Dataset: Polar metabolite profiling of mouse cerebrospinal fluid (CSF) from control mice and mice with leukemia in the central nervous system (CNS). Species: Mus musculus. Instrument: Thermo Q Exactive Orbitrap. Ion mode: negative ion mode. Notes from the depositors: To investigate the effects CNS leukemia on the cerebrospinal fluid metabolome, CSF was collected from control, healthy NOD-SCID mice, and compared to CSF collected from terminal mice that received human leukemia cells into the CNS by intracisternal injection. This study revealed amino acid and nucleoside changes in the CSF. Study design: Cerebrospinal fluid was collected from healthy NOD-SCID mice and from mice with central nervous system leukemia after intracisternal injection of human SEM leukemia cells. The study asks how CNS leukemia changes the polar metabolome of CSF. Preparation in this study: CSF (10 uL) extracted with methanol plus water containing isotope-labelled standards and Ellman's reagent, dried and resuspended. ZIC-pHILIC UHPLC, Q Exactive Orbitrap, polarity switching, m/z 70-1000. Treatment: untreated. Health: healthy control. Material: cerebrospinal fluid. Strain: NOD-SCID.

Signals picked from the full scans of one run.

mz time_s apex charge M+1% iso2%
279.124 112 1.0e6 - - -
363.978 112 1.0e6 - - -
423.231 112 9.8e5 - - -
251.096 112 9.8e5 - - -
337.947 112 7.7e5 - - -
379.205 112 7.6e5 - - -
362.993 112 7.6e5 - - -
319.192 112 7.4e5 - - -
94.335 112 6.0e5 - - -
316.011 112 6.0e5 - - -
107.991 112 5.9e5 - - -
225.928 112 5.5e5 - - -
288.016 112 5.0e5 - - -
255.197 112 4.9e5 - - -
313.148 112 4.6e5 - - -
271.228 112 4.6e5 - - -
313.182 112 4.5e5 - - -
393.023 114 4.2e6 - - -
212.002 114 1.8e6 - - -
427.000 114 1.5e6 - - -
313.239 114 1.2e6 - - -
195.070 114 1.1e6 - - -
275.014 114 1.1e6 - - -
229.145 114 1.1e6 - - -
236.096 114 1.1e6 - - -
698.010 114 9.1e5 - - -
671.388 114 8.9e5 - - -
267.160 114 8.9e5 - - -
621.352 114 8.3e5 - - -
241.072 114 7.9e5 - - -
331.192 114 7.3e5 - - -
241.181 114 7.2e5 - - -
438.991 114 7.1e5 - - -
332.686 114 6.0e5 - - -
349.167 114 4.6e5 - - -
550.963 115 4.2e6 - - -
583.335 115 1.5e6 - - -
315.255 115 7.3e5 - - -
239.096 115 6.6e5 - - -
306.027 115 4.6e5 - - -
350.985 115 2.5e6 - - -
503.973 115 2.5e6 1 25 36
343.260 115 1.8e6 1 23 -
327.218 115 1.3e6 - - -
376.211 115 1.3e6 2 45 -
269.139 115 1.2e6 - - -
347.692 115 9.4e5 - - -
251.483 115 9.1e5 - - -
369.203 115 9.0e5 - - -
236.484 115 8.1e5 - - -
201.150 115 8.1e5 - - -
227.165 115 7.3e5 - - -
333.172 115 7.1e5 - - -
305.176 115 7.1e5 - - -
395.019 115 6.5e5 - - -
354.102 115 6.4e5 - - -
666.381 115 5.6e5 - - -
325.678 115 5.4e5 - - -
301.181 115 5.1e5 - - -
303.197 115 4.9e5 - - -
305.213 115 4.7e5 - - -
193.090 115 4.7e5 - - -
540.311 115 4.4e5 - - -
352.982 116 1.4e6 - - -
309.207 116 1.3e6 - - -
413.197 116 5.8e5 - - -
351.182 116 5.5e5 - - -
239.165 116 5.1e5 - - -
619.076 116 4.9e5 - - -
456.974 117 3.3e6 1 15 40
315.229 117 2.4e6 1 24 -
185.155 117 1.9e6 - - -
321.208 117 1.4e6 1 20 -
551.956 117 1.2e6 1 31 -
213.150 117 1.2e6 - - -
332.184 117 1.1e6 - - -
583.932 117 1.1e6 - - -
273.478 117 1.0e6 - - -
627.363 117 9.6e5 1 62 -
709.405 117 8.5e5 - - -
394.026 117 8.4e5 - - -
337.202 117 8.2e5 1 33 -
310.171 117 7.2e5 2 46 -
225.150 117 6.5e5 - - -
665.378 117 5.9e5 - - -
339.076 117 5.5e5 - - -
315.161 117 4.7e5 - - -
413.229 117 4.6e5 - - -
215.165 117 4.6e5 - - -
367.213 117 4.4e5 - - -
349.978 118 2.0e6 - - -
539.308 118 1.9e6 - - -
639.901 118 1.7e6 1 32 -
347.189 118 1.3e6 - - -
311.223 118 8.7e5 - - -
323.187 118 7.7e5 - - -
288.158 118 5.4e5 - - -
495.281 118 2.2e6 1 26 -
451.256 118 1.9e6 1 24 -
187.134 118 1.7e6 - - -
296.037 118 1.6e6 - - -
272.096 118 1.5e6 - - -
230.997 118 1.2e6 - - -
209.095 118 1.1e6 - - -
303.163 118 1.0e6 2 22 -
253.145 118 9.2e5 - - -
153.092 118 7.7e5 - - -
332.975 118 7.7e5 - - -
525.292 118 7.2e5 - - -
183.139 118 6.7e5 - - -
584.339 118 6.6e5 - - -
321.171 118 5.5e5 - - -
695.390 118 5.1e5 - - -
249.150 118 4.8e5 - - -
362.195 118 4.8e5 - - -
605.059 118 4.8e5 - - -
165.041 120 4.6e6 - - -
407.230 120 1.8e6 1 12 -
376.974 120 1.5e6 1 16 -
454.987 120 1.4e6 1 19 -
332.984 120 1.3e6 - - -
325.176 120 9.2e5 - - -
335.224 120 8.5e5 - - -
211.134 120 8.3e5 - - -
283.155 120 8.1e5 - - -
318.169 120 7.6e5 - - -
307.192 120 7.2e5 - - -
651.363 120 6.8e5 - - -
515.992 120 6.3e5 - - -
317.176 120 6.2e5 - - -
335.187 120 6.1e5 - - -
166.041 120 4.9e5 - - -
299.187 120 4.9e5 - - -
607.335 120 4.8e5 - - -
281.176 120 4.8e5 - - -
401.266 121 2.5e6 1 22 -
281.150 121 5.5e5 - - -
340.182 121 4.6e5 - - -
354.963 122 3.0e6 1 17 42
173.118 122 2.2e6 - - -
591.945 122 1.5e6 1 24 14
363.203 122 1.3e6 1 22 37
202.109 122 1.2e6 - - -
199.134 122 1.2e6 - - -
181.054 122 1.1e6 - - -
443.172 122 1.0e6 1 24 -
250.064 122 9.2e5 - - -
333.208 122 8.8e5 1 26 -
345.229 122 7.9e5 - - -
191.108 122 7.0e5 - - -
481.266 122 6.9e5 - - -
223.134 122 6.8e5 - - -
315.197 122 6.4e5 - - -
244.029 122 5.8e5 - - -
449.049 122 5.7e5 - - -
255.160 122 5.6e5 - - -
203.129 122 5.3e5 - - -
223.065 122 4.9e5 - - -
563.309 122 4.8e5 - - -
672.992 122 4.6e5 - - -
329.234 123 2.7e6 1 21 -
575.950 123 9.4e5 1 29 -
343.213 123 1.5e6 1 19 -
167.038 123 1.2e6 - - -
212.012 123 1.2e6 - - -
125.097 123 9.0e5 - - -
283.192 123 6.1e5 - - -
279.045 123 6.0e5 - - -
163.113 123 5.3e5 - - -
437.240 123 4.4e5 - - -
337.133 125 3.1e6 1 17 -
199.098 125 2.2e6 - - -
682.016 125 1.8e6 1 32 -
141.092 125 1.5e6 - - -
344.027 125 1.1e6 - - -
319.177 125 1.0e6 - - -
244.094 125 9.4e5 - - -
189.092 125 8.7e5 - - -
285.171 125 8.3e5 - - -
221.082 125 7.4e5 - - -
413.241 125 7.2e5 - - -
217.108 125 6.7e5 - - -
389.129 125 6.1e5 - - -
205.087 125 5.9e5 - - -
243.160 125 5.8e5 - - -
169.124 125 5.8e5 - - -
393.214 125 5.1e5 - - -
240.161 125 4.8e5 - - -
181.087 125 4.5e5 - - -
168.984 126 5.3e6 - - -
138.020 126 4.5e6 - - -
185.987 126 2.7e6 - - -
208.044 126 2.2e6 - - -
185.118 126 1.7e6 - - -
185.028 126 1.6e6 - - -
209.046 126 1.5e6 - - -
302.061 126 1.5e6 1 15 -
177.092 126 1.4e6 - - -
369.214 126 7.4e5 - - -
154.981 126 5.7e5 - - -
